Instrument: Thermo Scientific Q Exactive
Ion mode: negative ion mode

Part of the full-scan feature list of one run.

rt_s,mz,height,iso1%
470,199.970,1.1e6,-
471,140.976,1.1e7,-
471,87.972,6.9e6,-
471,193.979,6.9e6,-
471,72.943,5.8e6,-
471,89.969,4.7e6,-
471,108.920,1.3e6,-
471,74.940,1.1e6,-
471,299.985,1.0e6,-
472,357.981,1.1e6,-
472,250.976,1.3e6,-
472,327.486,9.8e5,-
474,106.923,1.3e6,-
478,124.991,1.8e6,3
478,101.024,1.5e6,5
480,216.981,1.9e6,-
480,92.928,1.5e6,-
480,144.012,1.0e6,5
481,94.925,1.1e6,-
481,100.022,1.0e6,-
481,303.146,1.2e6,16
483,129.019,1.3e6,-
484,157.036,3.0e6,-
484,139.984,1.6e6,-
484,132.012,1.4e6,-
486,261.055,1.5e6,-
486,122.975,1.3e6,3
486,142.998,9.3e5,-
487,182.930,3.8e6,13
487,134.047,1.5e6,-
487,228.993,1.1e6,7
487,226.996,3.1e6,-
487,134.894,1.5e6,-
495,209.949,9.2e6,13
495,197.808,4.8e6,2
495,160.842,4.3e6,2
495,195.811,3.8e6,2
495,164.836,1.4e6,-
509,255.232,9.5e5,-
510,89.024,1.3e7,-
513,103.040,1.0e7,-
519,189.040,1.1e7,8
532,218.103,8.1e7,10
532,254.080,8.1e6,10
532,437.213,7.8e6,19
532,281.099,1.2e7,10
532,146.082,9.9e5,9
537,204.085,1.4e6,-
541,203.082,1.1e7,-
542,119.035,1.2e6,-
543,164.071,7.4e7,10
543,146.966,3.7e6,-
545,147.045,3.0e6,11
545,164.138,9.4e5,-
549,130.134,9.7e5,-
551,160.061,4.2e6,7
553,130.134,1.4e6,-
554,130.135,1.3e6,-
554,130.039,1.5e6,7
555,130.134,1.5e6,-
555,130.051,1.3e6,7
557,116.035,2.0e6,-
558,130.040,1.6e6,-
558,349.080,1.7e6,-
560,582.198,2.5e6,-
560,130.134,1.9e6,-
560,126.905,1.6e6,-
560,201.025,2.3e6,-
560,268.122,1.7e6,8
560,119.017,2.4e6,5
561,130.039,1.7e6,-
562,130.040,1.6e6,-
564,146.045,4.1e6,6
564,130.133,1.2e6,-
565,187.072,3.8e6,8
565,185.022,1.1e6,-
565,128.035,1.1e7,6
565,237.091,1.7e7,8
565,337.044,1.2e7,10
565,360.071,4.8e6,10
565,231.098,2.1e6,10
565,175.024,1.0e6,-
565,144.030,9.6e5,7
566,305.044,2.1e6,11
566,130.039,2.1e6,-
567,216.098,1.7e6,10
568,130.040,2.6e6,-
570,116.928,1.0e6,-
570,134.894,5.0e6,-
570,136.891,1.6e6,-
574,130.135,3.4e6,-
574,94.980,1.4e6,-
574,226.075,1.3e6,-
577,130.087,2.6e8,7
577,212.090,1.9e6,10
577,293.175,1.3e6,-
577,131.084,9.2e5,-
579,130.039,3.5e6,-
580,130.136,2.1e6,-
582,130.041,1.8e6,-
586,130.039,2.6e6,5
593,130.135,2.0e6,-
594,130.039,1.9e6,-
594,146.966,3.5e6,-
595,209.949,1.8e6,-
600,271.004,1.3e6,-
605,126.003,2.5e6,-
605,249.022,1.9e6,-
605,79.957,1.3e6,-
607,130.039,1.9e6,6
607,124.007,5.4e7,-
608,130.135,1.8e6,7
608,125.010,1.2e6,-
610,130.040,2.0e6,-
612,130.134,1.9e6,-
621,130.134,1.1e6,-
626,148.043,6.5e6,6
651,176.092,2.5e6,-
664,146.966,4.3e6,-
666,105.989,9.6e5,-
669,180.066,1.4e7,10
686,208.985,1.2e6,-
694,222.134,2.4e6,10
695,141.017,1.2e7,5
696,201.025,4.9e6,-
698,121.029,2.2e6,-
699,128.035,9.7e6,6
699,237.091,8.7e6,8
699,337.044,6.6e6,11
699,360.071,2.4e6,12
699,187.072,2.0e6,8
699,146.045,1.1e6,7
699,231.098,1.0e6,-
701,79.957,3.6e6,-
701,216.099,1.2e6,10
701,125.006,1.2e6,-
701,124.007,1.5e8,2
701,249.022,6.1e6,4
703,116.071,8.1e7,6
704,310.091,2.9e6,2
706,379.145,2.2e6,-
707,302.155,3.0e6,6
709,119.976,2.4e6,-
720,245.043,1.5e7,7
721,305.045,6.0e6,-
728,94.030,1.2e6,-
728,138.019,1.1e6,-
729,182.009,2.0e6,-
730,184.995,9.9e5,-
732,247.068,1.4e6,-
733,74.023,1.2e7,-
733,184.073,7.4e6,-
733,371.159,5.4e6,-
733,185.157,1.0e6,-
733,136.051,2.9e6,-
734,154.062,2.1e6,-
734,91.031,1.0e6,-
735,248.071,1.7e7,-
736,185.076,9.2e7,-
736,245.097,3.5e7,-
736,92.034,2.4e7,-
736,118.041,1.1e7,-
736,167.065,1.1e7,-
736,123.048,1.1e7,-
736,105.038,8.9e6,-
736,149.055,6.8e6,-
736,89.043,1.4e6,-
736,187.080,1.2e6,-
736,370.156,9.4e5,-
736,166.062,9.3e5,-
737,90.019,1.9e6,-
737,244.094,2.9e6,-
738,221.053,6.4e7,0
738,220.049,5.4e6,-
738,222.046,1.6e6,-
741,265.082,1.2e6,-
758,85.999,1.1e6,-
764,165.019,1.3e6,-
765,145.014,1.7e7,6
765,101.024,3.9e6,5
766,245.043,9.3e6,7
768,184.025,2.1e6,8
768,140.035,3.3e6,7
768,96.045,1.6e6,5
770,265.083,9.8e5,12
773,126.905,1.9e6,-
777,146.966,3.4e6,-
783,115.003,1.4e7,5
783,71.013,1.4e6,-
792,145.014,3.2e7,6
792,101.024,6.9e6,4
792,140.035,5.6e6,6
792,184.025,3.4e6,8
792,96.045,2.8e6,5
795,108.012,2.3e6,2
795,348.087,1.8e6,11
795,167.997,1.3e6,3
797,115.003,1.9e7,5
797,71.013,2.0e6,3
798,195.051,8.7e6,6
800,118.051,4.0e7,5
803,251.070,4.5e6,8
805,164.038,2.0e6,-
806,201.025,2.3e6,3
808,144.077,1.4e6,6
808,131.035,1.2e6,5
809,188.056,2.0e7,8
809,144.066,1.1e6,-
810,161.045,1.6e6,6
810,212.092,1.0e6,10
811,117.019,1.7e7,4
811,152.002,1.8e6,3
811,320.092,1.8e6,11
811,73.029,1.6e6,5
812,147.029,8.5e6,6
812,87.009,1.5e6,3
812,129.019,1.2e6,6
814,166.014,3.1e7,8
814,122.024,8.9e6,7
815,74.024,1.6e7,2
815,304.061,3.9e6,11
817,145.062,4.1e7,6
817,94.030,3.1e6,6
817,103.003,2.9e6,-
817,127.051,2.8e6,5
817,138.019,1.9e6,7
817,403.555,1.5e6,33
819,288.120,4.4e6,11
819,182.009,3.4e6,7
820,306.076,1.8e8,11
820,613.160,3.5e6,28
820,133.064,3.0e6,4
820,193.035,1.8e6,10
820,308.992,1.4e6,9
820,275.021,1.1e6,10
820,328.058,1.1e6,11
820,246.042,9.6e5,10
822,133.014,2.2e8,5
822,146.045,9.2e7,6
822,104.035,2.4e7,-
822,128.035,1.2e7,5
822,115.003,1.1e7,4
822,102.056,1.1e7,4
822,89.024,2.2e6,4
822,272.088,1.9e6,11
822,75.008,1.9e6,-
822,71.013,1.5e6,3
822,306.243,1.3e6,10
824,132.965,3.2e6,5
824,133.062,2.5e6,5
824,173.056,2.5e6,6
824,382.550,1.9e6,26
824,145.989,1.1e6,-
827,316.116,6.3e6,10
827,242.079,2.0e6,6
829,132.030,7.5e6,-
829,160.061,2.7e6,6
829,219.562,1.1e6,24
830,214.048,1.9e7,5
830,321.087,2.4e6,10
830,126.905,1.5e6,-
830,98.024,1.4e6,-
832,154.062,2.1e7,-
832,174.088,8.4e6,6
832,131.082,8.3e6,5
832,344.032,4.2e6,10
832,157.054,2.0e6,-
832,359.043,1.2e6,-
832,187.108,1.1e6,-
834,202.012,2.2e6,6
834,606.073,1.4e6,24
834,272.065,1.0e6,11
837,132.946,1.8e6,-
839,156.990,3.0e8,4
839,254.967,1.4e7,6
839,352.944,1.4e7,8
839,450.921,4.3e6,10
839,310.934,3.9e6,6
839,408.911,2.8e6,10
839,158.970,2.0e6,5
839,142.975,1.6e6,7
839,114.980,1.2e6,-
839,548.898,1.1e6,12
839,346.055,1.0e6,12
839,506.887,9.5e5,12
839,490.856,9.4e5,14
840,330.870,4.4e6,-
840,156.927,3.9e6,4
840,194.937,3.9e6,2
840,294.903,2.6e6,5
840,232.893,2.2e6,-
840,428.846,1.7e6,-
840,392.880,1.6e6,9
840,452.901,1.2e6,12
840,332.867,1.1e6,-
840,292.914,9.6e5,-
842,96.960,4.0e7,-
842,98.956,1.8e6,-
844,565.047,2.8e6,18
844,157.055,2.4e6,-
844,760.078,1.8e6,29
844,603.003,1.5e6,-
844,354.061,1.3e6,11
844,571.067,1.0e6,-
845,662.101,5.2e6,25
845,155.065,1.1e6,-
845,323.028,9.7e5,-
847,336.971,3.6e6,8
847,294.960,1.4e6,-
847,337.082,1.2e6,-
847,221.030,1.1e6,-
847,278.929,1.1e6,-
847,338.066,9.6e5,-
847,126.905,9.2e5,-
848,179.056,2.1e7,5
848,239.077,2.0e7,9
848,238.994,9.8e6,6
848,426.022,2.3e6,-
848,376.963,1.6e6,-
848,161.045,1.4e6,-
848,262.955,1.3e6,-
848,333.059,1.2e6,-
848,744.104,9.1e5,33
850,119.017,9.9e6,4
850,141.070,7.2e6,-
850,278.986,2.8e6,7
850,418.973,2.1e6,12
850,186.038,1.5e6,-
850,116.928,1.5e6,-
850,344.958,1.1e6,-
851,320.997,1.7e7,8
851,360.989,4.1e6,7
851,442.992,2.4e6,10
851,246.981,2.0e6,8
851,500.976,1.6e6,13
851,590.967,1.3e6,12
851,426.961,1.3e6,-
851,582.979,1.2e6,-
851,508.963,1.2e6,-
853,402.999,1.4e7,13
853,485.002,7.1e6,14
853,328.984,1.7e6,-
853,672.969,1.1e6,-
854,99.006,6.4e6,4
854,116.972,3.9e6,-
856,276.949,1.2e6,-
858,462.937,2.6e6,11
858,544.940,1.6e6,19
858,97.000,9.8e5,-
859,216.928,4.7e6,-
859,194.946,2.6e6,-
859,105.038,2.0e6,-
860,96.969,6.8e7,-
860,78.959,2.2e7,-
860,298.931,6.6e6,4
860,527.969,2.3e6,-
860,611.144,1.8e6,29
860,327.050,1.7e6,20
860,316.059,1.4e6,32
860,505.988,1.3e6,26
860,198.917,1.2e6,-
860,440.872,1.0e6,-
862,342.895,3.0e6,-
862,633.126,2.7e6,24
862,305.068,2.7e6,23
862,655.107,2.5e6,24
862,677.090,2.2e6,30
862,549.951,1.9e6,-
862,759.092,1.4e6,28
862,439.022,1.3e6,34
862,398.020,1.2e6,27
862,368.052,1.2e6,23
863,178.972,4.9e7,2
863,260.975,2.7e7,5
863,380.934,5.2e6,7
863,200.954,5.1e6,-
863,506.900,3.2e6,11
863,402.916,3.0e6,-
863,484.919,3.0e6,5
863,566.922,1.8e6,-
863,631.955,1.5e6,-
863,238.910,1.2e6,-
863,522.875,1.1e6,-
864,282.957,4.2e7,5
864,364.960,3.0e7,7
864,446.963,1.8e7,11
864,342.978,7.1e6,7
864,588.904,3.0e6,-
864,670.907,2.8e6,13
864,424.898,2.8e6,-
864,320.913,2.7e6,-
864,468.945,1.6e6,-
866,528.966,1.2e7,12
866,140.962,1.1e7,-
866,692.972,4.1e6,-
866,550.949,2.5e6,11
866,752.910,1.9e6,8
866,580.958,1.6e6,-
866,539.957,1.6e6,-
866,242.965,1.4e6,-
